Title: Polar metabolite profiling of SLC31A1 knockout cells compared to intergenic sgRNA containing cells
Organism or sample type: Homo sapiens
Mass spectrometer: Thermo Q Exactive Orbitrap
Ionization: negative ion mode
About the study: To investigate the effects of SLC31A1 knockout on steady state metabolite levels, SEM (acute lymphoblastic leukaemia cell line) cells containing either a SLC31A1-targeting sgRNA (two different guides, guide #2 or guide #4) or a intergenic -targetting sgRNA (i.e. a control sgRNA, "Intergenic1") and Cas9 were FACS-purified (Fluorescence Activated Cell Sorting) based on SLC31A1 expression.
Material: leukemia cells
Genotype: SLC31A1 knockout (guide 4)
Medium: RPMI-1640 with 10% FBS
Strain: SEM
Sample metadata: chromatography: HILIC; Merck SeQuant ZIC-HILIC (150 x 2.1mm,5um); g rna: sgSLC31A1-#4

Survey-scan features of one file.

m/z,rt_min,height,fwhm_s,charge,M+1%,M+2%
348.981,3.45,4.8e5,10,-,-,-
150.998,3.45,3.0e5,9,-,-,-
199.170,3.45,2.3e5,47,-,-,-
131.035,3.45,2.2e5,8,-,-,-
183.066,3.45,2.2e5,10,-,-,-
234.062,3.45,1.8e5,16,-,-,-
127.004,3.47,2.3e6,14,1,7,-
178.985,3.47,1.2e6,51,-,-,-
178.986,3.47,1.1e6,8,-,-,-
243.051,3.47,6.9e5,21,-,-,-
453.027,3.47,4.3e5,14,-,-,-
222.973,3.47,4.2e5,18,-,-,-
135.971,3.47,3.3e5,53,-,-,-
138.990,3.47,3.2e5,19,-,-,-
364.991,3.47,2.1e5,17,-,-,-
275.041,3.49,2.1e6,16,1,15,-
410.960,3.49,1.8e6,17,1,15,-
392.986,3.49,9.0e5,22,-,-,-
133.994,3.49,8.1e5,100,-,-,-
228.051,3.49,7.7e5,15,-,-,-
551.017,3.49,3.9e5,14,-,-,-
920.828,3.49,3.3e5,15,-,-,-
116.014,3.49,2.9e5,64,-,-,-
170.991,3.49,2.8e5,37,-,-,-
171.996,3.49,2.5e5,11,-,-,-
222.015,3.49,2.3e5,23,-,-,-
96.960,3.49,2.2e5,13,-,-,-
704.884,3.49,1.8e5,24,-,-,-
165.997,3.51,8.8e5,89,-,-,-
231.051,3.51,4.3e5,15,-,-,-
273.061,3.51,3.7e5,22,-,-,-
245.030,3.51,1.8e5,15,-,-,-
164.035,3.51,1.8e5,23,-,-,-
123.056,3.53,1.8e6,19,-,-,-
153.067,3.53,1.7e6,14,-,-,-
365.975,3.53,9.8e5,24,-,-,-
552.934,3.53,7.5e5,10,1,24,-
148.989,3.53,6.8e5,21,-,-,-
908.841,3.53,3.7e5,22,-,-,-
324.937,3.53,1.7e5,9,-,-,-
